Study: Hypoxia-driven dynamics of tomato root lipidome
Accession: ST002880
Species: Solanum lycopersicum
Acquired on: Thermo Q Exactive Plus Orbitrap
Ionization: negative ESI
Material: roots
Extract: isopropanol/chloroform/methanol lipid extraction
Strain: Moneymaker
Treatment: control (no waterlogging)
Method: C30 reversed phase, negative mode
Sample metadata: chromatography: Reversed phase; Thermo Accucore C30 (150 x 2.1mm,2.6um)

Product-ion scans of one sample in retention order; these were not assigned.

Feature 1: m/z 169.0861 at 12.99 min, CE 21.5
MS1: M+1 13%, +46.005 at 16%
125.096 , 100;
169.086 , 46;
125.060 , 13;
71.049 , 7;
123.080 , 5;
83.048 , 5;
126.098 , 5;
98.067 , 4;
97.064 , 4

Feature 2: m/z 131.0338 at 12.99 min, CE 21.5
113.925 , 100;
87.044 , 74;
131.034 , 34;
99.924 , 28;
85.064 , 25;
85.028 , 10

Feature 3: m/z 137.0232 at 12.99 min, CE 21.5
137.023 , 100;
93.033 , 90;
99.924 , 14;
100.098 , 10;
108.020 , 8

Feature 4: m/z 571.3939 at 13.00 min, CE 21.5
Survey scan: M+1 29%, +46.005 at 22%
571.394 , 100;
163.032 , 31;
543.398 , 10;
147.056 , 4;
512.670 , 3;
563.844 , 3;
100.940 , 3;
411.198 , 3

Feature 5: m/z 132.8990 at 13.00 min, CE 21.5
115.919 , 100;
132.899 , 21;
100.932 , 6;
116.919 , 3

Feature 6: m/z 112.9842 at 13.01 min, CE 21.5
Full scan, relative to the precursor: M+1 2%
68.994 , 100;
112.984 , 11;
59.049 , 1

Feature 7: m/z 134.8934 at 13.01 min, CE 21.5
134.893 , 100;
117.918 , 1

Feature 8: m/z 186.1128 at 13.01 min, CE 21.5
186.113 , 100;
125.096 , 60;
158.892 , 7;
142.897 , 4;
52.995 , 3;
124.084 , 2;
102.004 , 2

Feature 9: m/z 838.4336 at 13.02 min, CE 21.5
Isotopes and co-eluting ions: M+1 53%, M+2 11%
838.433 , 100;
778.386 , 29;
820.424 , 19;
279.233 , 10;
196.894 , 8;
141.959 , 7;
795.387 , 5;
695.462 , 5;
540.182 , 5;
415.225 , 4;
542.203 , 3;
367.990 , 3;
290.919 , 3;
459.122 , 3

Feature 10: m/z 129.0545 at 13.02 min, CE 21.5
85.028 , 100;
101.023 , 42;
75.987 , 18

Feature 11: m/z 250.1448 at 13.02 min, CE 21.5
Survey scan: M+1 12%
250.145 , 100;
134.986 , 4;
226.264 , 3;
220.944 , 2

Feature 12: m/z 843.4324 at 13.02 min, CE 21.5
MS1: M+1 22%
843.431 , 100;
825.417 , 13;
807.405 , 3;
839.395 , 2;
367.117 , 2;
563.187 , 2;
433.308 , 2;
286.195 , 2;
186.996 , 2;
453.876 , 2;
270.836 , 2;
321.336 , 2;
636.393 , 2

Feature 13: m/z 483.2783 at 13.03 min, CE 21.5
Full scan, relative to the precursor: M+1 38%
115.919 , 100;
100.932 , 38;
454.930 , 11;
65.990 , 9;
150.846 , 9

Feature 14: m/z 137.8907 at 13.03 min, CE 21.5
137.891 , 100;
108.020 , 18;
72.077 , 10

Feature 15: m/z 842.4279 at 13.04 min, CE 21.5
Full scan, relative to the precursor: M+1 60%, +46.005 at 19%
842.428 , 100;
824.424 , 11;
70.892 , 6;
233.926 , 3;
70.896 , 3;
140.958 , 2;
129.146 , 2;
506.240 , 2;
148.897 , 2

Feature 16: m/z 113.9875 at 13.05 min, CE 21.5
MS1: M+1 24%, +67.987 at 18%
69.998 , 100;
68.994 , 96;
71.031 , 24;
113.988 , 20;
97.930 , 15;
54.937 , 7;
81.092 , 6;
78.068 , 6

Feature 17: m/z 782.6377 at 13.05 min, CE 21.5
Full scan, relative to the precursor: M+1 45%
722.617 , 100;
722.485 , 2;
168.043 , 1;
269.978 , 1

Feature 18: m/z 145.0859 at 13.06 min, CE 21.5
115.919 , 100;
100.932 , 34;
83.049 , 18;
101.059 , 18;
145.086 , 16;
116.919 , 12;
99.080 , 10;
99.924 , 8;
101.932 , 4;
116.927 , 3;
86.975 , 2

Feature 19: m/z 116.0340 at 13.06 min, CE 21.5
99.924 , 100;
73.028 , 13;
98.023 , 7;
72.044 , 4;
116.034 , 4

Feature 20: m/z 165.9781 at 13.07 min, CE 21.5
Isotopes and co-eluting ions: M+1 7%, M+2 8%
165.978 , 100;
134.006 , 1;
57.974 , 1

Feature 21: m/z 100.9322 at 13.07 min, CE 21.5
100.932 , 100;
57.033 , 2

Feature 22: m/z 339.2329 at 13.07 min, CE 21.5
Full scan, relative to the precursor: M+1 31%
339.233 , 100;
163.112 , 4

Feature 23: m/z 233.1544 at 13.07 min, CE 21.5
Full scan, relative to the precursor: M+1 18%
233.154 , 100;
159.065 , 2;
171.892 , 1

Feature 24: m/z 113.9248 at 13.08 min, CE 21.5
113.925 , 100;
68.994 , 84;
69.998 , 78;
97.930 , 12;
74.880 , 5

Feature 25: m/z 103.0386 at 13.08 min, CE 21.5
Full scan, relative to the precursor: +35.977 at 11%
57.033 , 100;
103.039 , 65;
59.049 , 22

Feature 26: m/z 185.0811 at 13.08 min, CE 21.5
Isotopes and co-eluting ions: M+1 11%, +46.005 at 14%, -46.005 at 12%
141.091 , 100;
185.081 , 59;
156.894 , 44;
71.068 , 37;
125.096 , 25;
140.899 , 19;
123.080 , 9;
97.064 , 7

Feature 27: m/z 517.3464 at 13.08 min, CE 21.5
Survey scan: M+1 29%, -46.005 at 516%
471.341 , 100;
351.785 , 23;
260.776 , 21;
93.047 , 20;
336.011 , 20;
501.200 , 20

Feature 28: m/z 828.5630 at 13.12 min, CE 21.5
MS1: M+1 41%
828.563 , 100;
92.065 , 6;
377.210 , 5;
241.012 , 4;
539.264 , 3;
71.069 , 3;
288.293 , 2;
241.217 , 2;
768.545 , 2;
586.339 , 1;
92.059 , 1;
280.237 , 1;
265.777 , 1;
297.038 , 1

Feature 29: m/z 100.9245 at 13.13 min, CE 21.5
100.925 , 100;
70.982 , 16;
79.018 , 4;
66.072 , 4;
72.998 , 3

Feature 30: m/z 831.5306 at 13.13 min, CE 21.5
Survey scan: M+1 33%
831.531 , 100;
448.902 , 2;
160.133 , 2;
306.665 , 2;
94.024 , 2

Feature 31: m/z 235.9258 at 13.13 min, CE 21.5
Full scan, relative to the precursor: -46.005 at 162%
178.040 , 100;
176.025 , 86;
91.930 , 24;
103.919 , 16;
65.035 , 15

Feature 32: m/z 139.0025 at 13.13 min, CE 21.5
111.007 , 100;
139.003 , 78;
111.112 , 19

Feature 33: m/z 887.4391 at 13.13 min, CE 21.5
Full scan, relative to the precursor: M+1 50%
579.201 , 100;
163.032 , 83;
535.212 , 48;
795.429 , 44;
196.037 , 13;
533.197 , 11;
270.968 , 9;
477.279 , 9;
78.958 , 8;
638.267 , 8;
757.518 , 7;
102.112 , 7;
214.048 , 7;
583.538 , 7

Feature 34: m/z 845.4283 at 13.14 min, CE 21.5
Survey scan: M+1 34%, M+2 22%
845.425 , 100;
827.417 , 11;
93.939 , 6;
754.390 , 5;
809.402 , 4;
797.401 , 3;
236.925 , 3;
163.032 , 3;
477.495 , 2;
751.585 , 2;
515.895 , 2;
373.707 , 2;
307.332 , 2;
91.939 , 2

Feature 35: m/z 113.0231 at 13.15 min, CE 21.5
68.994 , 100;
59.049 , 1

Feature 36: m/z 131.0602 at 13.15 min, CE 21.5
131.060 , 100;
87.044 , 25;
113.925 , 18;
85.065 , 5;
99.924 , 5;
110.067 , 3

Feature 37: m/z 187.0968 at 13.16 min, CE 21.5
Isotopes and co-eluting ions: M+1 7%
187.097 , 100;
125.096 , 45;
159.892 , 7;
158.892 , 5;
142.897 , 4;
143.898 , 3;
126.100 , 3;
143.107 , 2;
59.013 , 1;
159.881 , 1

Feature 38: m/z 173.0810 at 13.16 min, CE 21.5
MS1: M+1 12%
173.081 , 100;
111.080 , 54;
59.012 , 7;
129.091 , 6;
116.927 , 5;
112.083 , 4;
54.976 , 3;
127.112 , 3;
115.920 , 3;
109.123 , 3;
101.058 , 3;
100.932 , 3;
57.067 , 2

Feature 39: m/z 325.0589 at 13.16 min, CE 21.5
325.059 , 100;
162.024 , 27;
163.033 , 16;
279.233 , 3;
77.007 , 3;
94.092 , 2

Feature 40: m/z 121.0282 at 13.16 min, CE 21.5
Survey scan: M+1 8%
121.028 , 100;
70.351 , 28;
70.347 , 5;
94.029 , 4;
70.424 , 3;
69.914 , 3

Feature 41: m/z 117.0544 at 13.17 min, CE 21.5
99.924 , 100;
73.028 , 21;
100.924 , 18;
71.049 , 5

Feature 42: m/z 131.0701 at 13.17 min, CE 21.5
87.044 , 100;
113.925 , 86;
131.070 , 62;
85.064 , 48;
99.924 , 42;
69.996 , 12

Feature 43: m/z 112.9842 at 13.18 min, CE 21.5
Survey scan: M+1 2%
68.994 , 100;
112.984 , 11;
59.049 , 1

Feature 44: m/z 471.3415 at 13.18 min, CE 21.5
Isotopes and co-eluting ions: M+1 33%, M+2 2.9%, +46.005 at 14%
471.341 , 100;
163.032 , 20;
443.347 , 13;
147.055 , 3;
162.024 , 1;
409.359 , 1;
445.233 , 1;
456.104 , 1;
97.063 , 1

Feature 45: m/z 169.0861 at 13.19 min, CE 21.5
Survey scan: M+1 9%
125.096 , 100;
169.086 , 47;
71.049 , 15;
97.064 , 7;
125.059 , 7;
123.081 , 6;
105.057 , 5;
125.046 , 4;
100.044 , 4

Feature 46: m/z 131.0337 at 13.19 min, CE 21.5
87.044 , 100;
113.925 , 74;
131.034 , 48;
85.064 , 31;
98.055 , 14;
79.086 , 13

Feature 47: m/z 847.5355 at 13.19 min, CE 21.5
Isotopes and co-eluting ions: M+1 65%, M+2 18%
847.540 , 100;
241.011 , 5;
405.243 , 4;
567.298 , 3;
483.890 , 1;
174.957 , 1;
163.032 , 1;
240.992 , 1;
167.790 , 1;
149.935 , 1;
305.345 , 1

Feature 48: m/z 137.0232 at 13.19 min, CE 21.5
137.024 , 100;
93.033 , 77;
79.920 , 12

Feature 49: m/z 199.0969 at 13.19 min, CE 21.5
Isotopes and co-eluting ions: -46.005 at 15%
155.106 , 100;
199.097 , 96;
110.941 , 39;
96.925 , 22;
106.875 , 15;
97.113 , 15

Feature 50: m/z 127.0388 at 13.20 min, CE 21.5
83.049 , 100;
63.893 , 54;
90.901 , 47;
113.087 , 42

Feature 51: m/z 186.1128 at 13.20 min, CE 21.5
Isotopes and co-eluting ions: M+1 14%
186.113 , 100;
125.096 , 62;
158.892 , 8;
142.896 , 7;
151.984 , 3;
89.015 , 2

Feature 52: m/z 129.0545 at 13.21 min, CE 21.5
70.051 , 100;
85.028 , 63;
70.046 , 33;
101.023 , 22;
99.924 , 21;
129.055 , 18

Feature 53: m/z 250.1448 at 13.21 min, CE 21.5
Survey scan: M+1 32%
250.144 , 100;
170.947 , 3;
79.887 , 3

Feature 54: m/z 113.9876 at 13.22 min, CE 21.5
68.994 , 100;
69.998 , 93;
71.032 , 38;
97.930 , 19;
113.988 , 17;
107.946 , 7;
106.853 , 7;
50.897 , 6

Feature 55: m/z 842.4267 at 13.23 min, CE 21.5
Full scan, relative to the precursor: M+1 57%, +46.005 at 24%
782.562 , 100;
68.977 , 85;
842.428 , 83;
279.233 , 37;
294.252 , 31;
280.237 , 28;
293.248 , 26;
781.563 , 19;
824.418 , 10;
281.240 , 9;
295.256 , 9;
86.954 , 7;
782.420 , 5;
746.572 , 4

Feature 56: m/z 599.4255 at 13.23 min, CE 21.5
599.425 , 100;
553.503 , 94;
163.033 , 21;
571.430 , 8;
552.503 , 5;
311.277 , 4;
147.055 , 4;
299.281 , 3;
255.234 , 3;
367.453 , 3;
455.689 , 2;
553.575 , 2;
461.781 , 2;
50.079 , 2

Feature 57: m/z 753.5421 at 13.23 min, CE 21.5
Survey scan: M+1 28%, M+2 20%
666.509 , 100;
377.210 , 52;
753.542 , 33;
241.217 , 21;
395.220 , 17;
152.995 , 14;
424.286 , 14;
288.292 , 12;
74.058 , 9;
78.957 , 8;
711.720 , 6;
280.232 , 5;
162.025 , 5;
91.095 , 4

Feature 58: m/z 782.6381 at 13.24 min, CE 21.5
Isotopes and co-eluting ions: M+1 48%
722.617 , 100

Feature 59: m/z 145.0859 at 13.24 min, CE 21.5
115.919 , 100;
100.932 , 38;
101.059 , 15;
83.049 , 12;
116.920 , 11;
145.086 , 10;
99.080 , 5;
99.924 , 5;
101.932 , 4;
116.927 , 4;
113.946 , 2

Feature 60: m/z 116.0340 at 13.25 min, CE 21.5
99.924 , 100;
73.028 , 7

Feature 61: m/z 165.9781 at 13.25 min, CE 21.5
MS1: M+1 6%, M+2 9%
165.978 , 100;
134.006 , 1;
57.974 , 1

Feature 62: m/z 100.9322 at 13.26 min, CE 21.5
100.932 , 100;
100.925 , 34;
99.924 , 34;
100.965 , 1;
101.023 , 1

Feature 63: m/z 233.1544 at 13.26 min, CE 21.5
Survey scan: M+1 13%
233.154 , 100;
159.065 , 2;
83.049 , 1;
96.073 , 1;
117.894 , 1;
179.993 , 1;
181.189 , 1;
103.081 , 1;
185.881 , 1

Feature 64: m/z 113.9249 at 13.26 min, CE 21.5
113.925 , 100;
68.994 , 84;
69.998 , 79;
97.930 , 11;
70.028 , 5;
106.140 , 4;
54.904 , 3

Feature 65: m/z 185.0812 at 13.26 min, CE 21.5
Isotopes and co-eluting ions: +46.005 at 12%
141.091 , 100;
185.081 , 75;
156.894 , 55;
140.899 , 34;
125.096 , 28;
123.080 , 13

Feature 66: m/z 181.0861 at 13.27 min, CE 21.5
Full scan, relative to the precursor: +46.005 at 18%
181.086 , 100;
136.982 , 45;
139.075 , 44;
137.059 , 34;
150.001 , 34;
137.096 , 23;
97.037 , 14;
89.010 , 14;
121.065 , 14;
136.045 , 12

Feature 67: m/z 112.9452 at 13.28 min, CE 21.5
68.994 , 100;
59.049 , 1

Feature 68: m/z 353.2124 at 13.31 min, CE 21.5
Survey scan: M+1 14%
353.212 , 100;
90.043 , 5;
261.289 , 3;
297.351 , 3;
103.936 , 3

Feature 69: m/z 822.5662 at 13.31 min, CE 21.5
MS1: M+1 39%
279.233 , 100;
822.568 , 91;
163.033 , 10;
807.337 , 8;
91.870 , 6

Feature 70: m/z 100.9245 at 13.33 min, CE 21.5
100.925 , 100;
89.892 , 3;
61.074 , 3;
79.026 , 3

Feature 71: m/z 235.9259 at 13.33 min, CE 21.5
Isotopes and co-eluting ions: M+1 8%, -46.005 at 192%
178.040 , 100;
176.025 , 63;
103.919 , 30;
91.930 , 22;
145.930 , 15;
87.906 , 14;
110.002 , 13;
140.959 , 13

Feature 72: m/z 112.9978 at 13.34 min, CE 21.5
68.994 , 100;
59.049 , 1

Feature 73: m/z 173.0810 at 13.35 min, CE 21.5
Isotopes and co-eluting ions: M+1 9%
173.081 , 100;
111.080 , 51;
99.924 , 8;
116.927 , 6;
115.919 , 6;
59.012 , 4;
129.091 , 3;
129.054 , 2;
100.932 , 2;
112.083 , 2

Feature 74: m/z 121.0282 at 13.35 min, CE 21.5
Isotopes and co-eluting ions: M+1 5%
121.028 , 100;
70.352 , 16;
94.028 , 7;
70.348 , 5;
69.104 , 2;
112.282 , 2;
64.151 , 2;
86.402 , 2;
118.429 , 2;
118.881 , 2

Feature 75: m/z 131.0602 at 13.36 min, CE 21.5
131.060 , 100;
87.044 , 38;
113.925 , 20;
85.064 , 13;
99.924 , 10;
59.012 , 4;
126.156 , 4;
89.997 , 3;
73.895 , 3

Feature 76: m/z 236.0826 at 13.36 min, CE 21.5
178.040 , 100;
176.024 , 93;
174.009 , 37;
236.084 , 22;
103.919 , 22;
91.118 , 13

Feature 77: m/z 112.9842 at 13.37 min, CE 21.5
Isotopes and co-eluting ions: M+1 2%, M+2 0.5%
68.994 , 100;
112.984 , 10;
59.049 , 1

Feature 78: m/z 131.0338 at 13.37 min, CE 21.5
87.044 , 100;
113.925 , 60;
131.034 , 41;
85.064 , 30;
99.924 , 18;
92.991 , 9;
57.972 , 9;
127.882 , 8

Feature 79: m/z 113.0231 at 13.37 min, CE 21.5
68.994 , 100;
59.049 , 1

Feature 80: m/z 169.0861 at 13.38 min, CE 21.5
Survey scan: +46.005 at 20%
125.096 , 100;
169.086 , 44;
125.060 , 11;
71.049 , 10;
98.892 , 4

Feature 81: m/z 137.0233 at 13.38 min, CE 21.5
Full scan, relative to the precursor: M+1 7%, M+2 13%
93.033 , 100;
137.023 , 80;
108.020 , 13;
118.056 , 10

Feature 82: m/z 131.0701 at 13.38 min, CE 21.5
87.044 , 100;
131.070 , 74;
113.925 , 74;
85.065 , 42;
99.924 , 35

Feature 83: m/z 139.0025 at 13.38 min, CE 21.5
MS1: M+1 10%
139.003 , 100;
111.007 , 74;
85.927 , 23;
115.941 , 19

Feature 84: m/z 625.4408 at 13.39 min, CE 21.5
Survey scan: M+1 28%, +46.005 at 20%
625.441 , 100;
163.033 , 21;
597.446 , 8;
120.855 , 2;
130.059 , 2;
378.785 , 2;
285.869 , 2;
231.288 , 2;
132.993 , 2

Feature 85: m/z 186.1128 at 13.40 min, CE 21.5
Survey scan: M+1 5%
186.113 , 100;
125.096 , 66;
158.892 , 10;
142.897 , 6;
142.094 , 3;
133.091 , 2;
82.971 , 2

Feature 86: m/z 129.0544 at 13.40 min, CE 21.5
85.028 , 100;
101.023 , 45;
99.924 , 39;
102.026 , 22

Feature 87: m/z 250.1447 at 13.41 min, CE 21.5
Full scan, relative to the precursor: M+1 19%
250.145 , 100;
103.919 , 4;
134.987 , 3;
60.923 , 2;
66.933 , 2;
51.943 , 2;
142.143 , 2

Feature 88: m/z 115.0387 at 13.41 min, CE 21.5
99.924 , 100;
68.994 , 41;
97.930 , 15;
98.023 , 6;
71.039 , 5;
71.049 , 4;
95.022 , 4

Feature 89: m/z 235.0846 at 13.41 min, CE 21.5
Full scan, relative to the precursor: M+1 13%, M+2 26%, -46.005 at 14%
145.016 , 100;
146.959 , 61;
90.932 , 59;
116.023 , 33;
160.958 , 31;
65.968 , 31;
104.926 , 31;
89.925 , 30;
103.919 , 29

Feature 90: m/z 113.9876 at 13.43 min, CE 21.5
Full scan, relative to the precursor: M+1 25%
68.994 , 100;
69.998 , 91;
113.988 , 16;
97.930 , 10;
55.893 , 3

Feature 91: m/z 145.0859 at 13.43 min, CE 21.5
115.919 , 100;
100.932 , 38;
116.919 , 13;
101.059 , 12;
83.049 , 11;
145.086 , 10;
99.080 , 6;
99.924 , 5;
101.932 , 5;
116.927 , 4
